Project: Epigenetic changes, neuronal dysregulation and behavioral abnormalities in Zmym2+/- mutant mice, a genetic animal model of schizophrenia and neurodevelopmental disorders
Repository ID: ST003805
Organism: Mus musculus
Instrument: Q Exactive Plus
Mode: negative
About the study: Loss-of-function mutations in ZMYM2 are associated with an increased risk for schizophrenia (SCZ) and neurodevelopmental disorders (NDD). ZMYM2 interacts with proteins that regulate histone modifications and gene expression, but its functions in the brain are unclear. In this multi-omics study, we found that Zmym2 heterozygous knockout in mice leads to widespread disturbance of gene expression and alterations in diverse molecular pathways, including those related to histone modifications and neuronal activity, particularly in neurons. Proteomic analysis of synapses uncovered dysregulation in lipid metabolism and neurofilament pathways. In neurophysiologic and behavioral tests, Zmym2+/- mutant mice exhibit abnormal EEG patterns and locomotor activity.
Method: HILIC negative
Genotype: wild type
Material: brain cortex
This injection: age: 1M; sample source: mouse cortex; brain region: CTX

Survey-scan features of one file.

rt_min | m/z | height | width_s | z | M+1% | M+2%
7.05 | 89.024 | 1.3e6 | 15 | - | - | -
7.05 | 96.970 | 1.0e6 | 1 | - | - | -
7.06 | 127.077 | 2.2e5 | 1 | - | - | -
7.06 | 96.960 | 1.6e5 | 5 | - | - | -
7.07 | 78.959 | 8.0e5 | 2 | - | - | -
7.07 | 130.087 | 2.1e5 | 7 | - | - | -
7.07 | 231.028 | 1.4e5 | 6 | - | - | -
7.08 | 73.030 | 4.7e5 | 7 | - | - | -
7.08 | 101.024 | 2.1e5 | 8 | - | - | -
7.08 | 141.017 | 8.6e5 | 3 | - | - | -
7.08 | 115.004 | 6.9e5 | 1 | - | - | -
7.09 | 78.959 | 1.0e6 | 1 | - | - | -
7.09 | 124.999 | 2.5e5 | 4 | - | - | -
7.10 | 382.101 | 1.4e5 | 5 | - | - | -
7.11 | 78.959 | 1.4e6 | 1 | - | - | -
7.11 | 117.019 | 3.9e5 | 42 | - | - | -
7.11 | 300.049 | 2.9e5 | 6 | - | - | -
7.11 | 171.007 | 2.5e5 | 5 | - | - | -
7.11 | 124.999 | 2.4e5 | 5 | - | - | -
7.11 | 171.067 | 4.2e5 | 6 | 1 | 10 | -
7.11 | 76.970 | 1.4e6 | 4 | - | - | -
7.11 | 146.046 | 1.4e5 | 6 | - | - | -
7.12 | 94.981 | 1.5e6 | 15 | - | - | -
7.12 | 319.044 | 2.4e5 | 8 | 1 | 13 | -
7.12 | 96.976 | 2.1e5 | 2 | - | - | -
7.13 | 127.077 | 3.8e5 | 6 | - | - | -
7.13 | 313.045 | 2.0e5 | 5 | - | - | -
7.13 | 139.015 | 1.1e6 | 52 | - | - | -
7.13 | 96.960 | 1.0e6 | 2 | - | - | -
7.13 | 275.089 | 9.3e5 | 5 | - | - | -
7.13 | 105.019 | 1.9e5 | 65 | - | - | -
7.14 | 101.024 | 2.2e5 | 3 | - | - | -
7.15 | 142.999 | 3.3e5 | 13 | 1 | 8 | -
7.15 | 173.009 | 1.1e6 | 45 | - | - | -
7.15 | 122.976 | 7.8e5 | 9 | - | - | -
7.15 | 289.033 | 5.7e5 | 8 | 1 | 9 | -
7.16 | 88.988 | 4.4e5 | 2 | - | - | -
7.16 | 168.991 | 2.3e5 | 11 | - | - | -
7.16 | 229.012 | 7.0e5 | 11 | 1 | 7 | -
7.17 | 73.030 | 4.2e5 | 5 | - | - | -
7.17 | 211.002 | 1.8e5 | 6 | - | - | -
7.18 | 130.087 | 2.0e5 | 1 | - | - | -
7.18 | 138.980 | 2.5e5 | 15 | - | - | -
7.19 | 88.988 | 9.7e5 | 2 | - | - | -
7.20 | 124.999 | 2.3e5 | 2 | - | - | -
7.20 | 98.956 | 1.3e5 | 3 | - | - | -
7.21 | 115.004 | 7.3e5 | 11 | - | - | -
7.21 | 88.988 | 1.4e6 | 2 | - | - | -
7.21 | 130.087 | 1.8e5 | 3 | 1 | 10 | -
7.21 | 87.009 | 1.7e5 | 6 | - | - | -
7.22 | 122.976 | 6.5e5 | 2 | - | - | -
7.22 | 188.963 | 4.8e5 | 6 | - | - | -
7.23 | 208.963 | 2.1e5 | 8 | - | - | -
7.23 | 124.999 | 2.0e5 | 1 | - | - | -
7.23 | 76.970 | 1.3e6 | 5 | - | - | -
7.24 | 96.970 | 1.5e6 | 5 | - | - | -
7.24 | 199.002 | 4.9e5 | 7 | - | - | -
7.24 | 124.999 | 2.4e5 | 2 | 1 | 8 | -
7.24 | 99.009 | 2.3e5 | 17 | - | - | -
7.24 | 121.030 | 1.9e5 | 7 | - | - | -
7.24 | 236.958 | 1.5e5 | 7 | - | - | -
7.26 | 260.026 | 3.3e5 | 13 | 1 | 29 | -
7.26 | 176.936 | 2.0e5 | 7 | - | - | -
7.27 | 94.981 | 1.4e6 | 12 | - | - | -
7.28 | 71.014 | 3.8e5 | 2 | - | - | -
7.28 | 96.976 | 2.2e5 | 4 | - | - | -
7.29 | 122.976 | 7.8e5 | 6 | - | - | -
7.29 | 123.992 | 2.2e5 | 8 | - | - | -
7.30 | 110.985 | 6.6e5 | 2 | - | - | -
7.30 | 133.014 | 4.0e5 | 10 | - | - | -
7.30 | 141.017 | 8.5e5 | 4 | - | - | -
7.30 | 121.030 | 2.0e5 | 2 | - | - | -
7.32 | 124.999 | 2.1e5 | 4 | - | - | -
7.32 | 121.030 | 2.5e5 | 1 | - | - | -
7.33 | 141.017 | 8.8e5 | 3 | - | - | -
7.33 | 96.976 | 2.3e5 | 2 | - | - | -
7.34 | 122.976 | 7.0e5 | 1 | - | - | -
7.35 | 76.970 | 1.4e6 | 5 | - | - | -
7.36 | 124.999 | 2.2e5 | 2 | - | - | -
7.37 | 73.030 | 3.9e5 | 13 | - | - | -
7.37 | 130.087 | 2.0e5 | 10 | - | - | -
7.39 | 96.976 | 2.2e5 | 1 | - | - | -
7.40 | 124.999 | 2.1e5 | 2 | - | - | -
7.41 | 89.024 | 1.2e6 | 9 | - | - | -
7.42 | 122.976 | 7.9e5 | 5 | - | - | -
7.42 | 123.992 | 2.2e5 | 2 | - | - | -
7.42 | 71.014 | 2.8e5 | 16 | - | - | -
7.44 | 96.976 | 2.2e5 | 4 | - | - | -
7.44 | 130.087 | 2.0e5 | 5 | - | - | -
7.45 | 124.999 | 2.0e5 | 3 | - | - | -
7.46 | 76.970 | 1.4e6 | 1 | - | - | -
7.46 | 122.976 | 7.0e5 | 3 | - | - | -
7.46 | 94.981 | 1.5e6 | 9 | - | - | -
7.46 | 96.970 | 3.3e5 | 3 | - | - | -
7.46 | 123.992 | 2.1e5 | 3 | - | - | -
7.47 | 141.017 | 8.1e5 | 4 | - | - | -
7.47 | 76.970 | 1.4e6 | 1 | - | - | -
7.47 | 346.057 | 3.5e5 | 7 | 1 | 13 | -
7.47 | 96.976 | 2.1e5 | 2 | - | - | -
7.48 | 165.020 | 1.5e6 | 7 | - | - | -
7.49 | 155.947 | 7.7e5 | 55 | - | - | -
7.49 | 96.960 | 1.7e5 | 3 | - | - | -
7.50 | 166.023 | 1.3e5 | 6 | - | - | -
7.50 | 123.992 | 2.0e5 | 3 | - | - | -
7.51 | 124.999 | 2.0e5 | 2 | - | - | -
7.51 | 73.030 | 3.5e5 | 1 | - | - | -
7.52 | 76.970 | 1.4e6 | 3 | - | - | -
7.52 | 96.976 | 2.3e5 | 3 | - | - | -
7.53 | 112.052 | 5.2e5 | 13 | - | - | -
7.53 | 124.999 | 1.9e5 | 1 | - | - | -
7.53 | 78.959 | 3.6e5 | 4 | - | - | -
7.54 | 96.960 | 1.7e5 | 2 | - | - | -
7.54 | 135.045 | 1.4e5 | 11 | 1 | 11 | -
7.54 | 73.030 | 3.6e5 | 6 | - | - | -
7.55 | 96.970 | 3.5e5 | 4 | - | - | -
7.55 | 96.976 | 2.2e5 | 1 | - | - | -
7.55 | 76.970 | 1.6e6 | 3 | - | - | -
7.55 | 124.999 | 1.9e5 | 7 | 1 | 6 | -
7.56 | 94.981 | 1.5e6 | 7 | - | - | -
7.56 | 123.992 | 2.1e5 | 5 | - | - | -
7.58 | 89.024 | 1.4e6 | 7 | - | - | -
7.58 | 96.976 | 2.2e5 | 2 | - | - | -
7.58 | 130.087 | 2.0e5 | 6 | - | - | -
7.58 | 78.959 | 3.5e5 | 2 | - | - | -
7.59 | 141.017 | 7.7e5 | 3 | - | - | -
7.59 | 96.970 | 3.8e5 | 2 | - | - | -
7.61 | 96.970 | 3.6e5 | 1 | - | - | -
7.62 | 96.970 | 3.8e5 | 1 | - | - | -
7.62 | 123.992 | 2.2e5 | 11 | - | - | -
7.62 | 141.017 | 7.3e5 | 3 | - | - | -
7.62 | 122.976 | 5.8e5 | 2 | - | - | -
7.62 | 78.959 | 3.5e5 | 2 | - | - | -
7.63 | 96.976 | 2.2e5 | 1 | - | - | -
7.63 | 155.947 | 7.7e5 | 7 | - | - | -
7.63 | 73.030 | 3.7e5 | 7 | - | - | -
7.64 | 305.069 | 4.6e5 | 5 | 2 | 27 | -
7.64 | 96.970 | 4.0e5 | 2 | - | - | -
7.65 | 611.147 | 7.6e5 | 6 | 1 | 24 | 10
7.65 | 121.030 | 3.5e5 | 1 | - | - | -
7.65 | 649.103 | 1.9e5 | 6 | 1 | 30 | 18
7.65 | 136.937 | 1.3e5 | 2 | - | - | -
7.65 | 76.970 | 1.5e6 | 3 | - | - | -
7.65 | 272.089 | 1.4e5 | 6 | - | - | -
7.66 | 115.004 | 2.8e5 | 13 | - | - | -
7.66 | 121.030 | 3.3e5 | 1 | - | - | -
7.68 | 141.017 | 7.2e5 | 4 | - | - | -
7.69 | 155.947 | 8.2e5 | 2 | - | - | -
7.69 | 122.976 | 7.0e5 | 4 | - | - | -
7.69 | 78.959 | 3.7e5 | 4 | - | - | -
7.69 | 233.925 | 2.7e5 | 41 | - | - | -
7.70 | 96.970 | 4.1e5 | 4 | - | - | -
7.71 | 76.970 | 1.7e6 | 3 | - | - | -
7.71 | 94.981 | 1.5e6 | 4 | - | - | -
7.71 | 96.976 | 2.2e5 | 8 | - | - | -
7.72 | 122.976 | 6.6e5 | 2 | - | - | -
7.73 | 78.959 | 3.8e5 | 1 | - | - | -
7.73 | 130.087 | 2.0e5 | 11 | - | - | -
7.74 | 141.017 | 7.6e5 | 3 | - | - | -
7.74 | 124.999 | 1.7e5 | 4 | - | - | -
7.75 | 94.981 | 1.4e6 | 2 | - | - | -
7.75 | 122.976 | 7.4e5 | 2 | - | - | -
7.75 | 96.970 | 5.3e5 | 2 | - | - | -
7.75 | 78.959 | 4.6e5 | 2 | - | - | -
7.76 | 112.052 | 4.4e5 | 2 | - | - | -
7.77 | 96.976 | 2.2e5 | 4 | - | - | -
7.77 | 89.024 | 1.1e6 | 3 | - | - | -
7.77 | 155.947 | 8.7e5 | 5 | - | - | -
7.77 | 73.030 | 3.4e5 | 3 | - | - | -
7.77 | 121.030 | 2.5e5 | 3 | - | - | -
7.78 | 94.981 | 1.4e6 | 3 | - | - | -
7.78 | 142.999 | 1.9e5 | 13 | - | - | -
7.79 | 122.976 | 7.2e5 | 6 | - | - | -
7.79 | 234.922 | 1.7e5 | 37 | - | - | -
7.79 | 141.017 | 7.5e5 | 3 | - | - | -
7.79 | 130.087 | 1.9e5 | 2 | - | - | -
7.80 | 73.030 | 3.6e5 | 2 | - | - | -
7.80 | 121.030 | 2.7e5 | 3 | - | - | -
7.80 | 78.959 | 1.4e6 | 2 | - | - | -
7.81 | 124.999 | 1.5e5 | 5 | - | - | -
7.82 | 146.966 | 1.9e5 | 11 | - | - | -
7.83 | 141.017 | 6.8e5 | 9 | - | - | -
7.83 | 122.976 | 6.7e5 | 1 | - | - | -
7.83 | 123.992 | 1.9e5 | 5 | - | - | -
7.83 | 73.030 | 3.1e5 | 2 | - | - | -
7.84 | 89.024 | 1.2e6 | 3 | - | - | -
7.84 | 76.970 | 1.6e6 | 4 | - | - | -
7.85 | 121.030 | 2.7e5 | 2 | - | - | -
7.87 | 133.014 | 3.3e5 | 6 | - | - | -
7.87 | 88.988 | 4.7e5 | 2 | - | - | -
7.87 | 121.030 | 2.9e5 | 2 | - | - | -
7.88 | 89.024 | 1.2e6 | 5 | - | - | -
7.88 | 130.087 | 2.0e5 | 18 | - | - | -
7.91 | 94.981 | 1.6e6 | 8 | - | - | -
7.91 | 88.988 | 1.2e6 | 3 | - | - | -
7.91 | 306.077 | 3.3e5 | 5 | - | - | -
7.93 | 121.030 | 3.3e5 | 3 | - | - | -
7.93 | 424.050 | 2.9e5 | 6 | 1 | 15 | -
7.93 | 178.973 | 1.6e5 | 24 | - | - | -
7.93 | 272.870 | 1.6e5 | 14 | - | - | -
7.93 | 99.009 | 1.5e5 | 4 | - | - | -
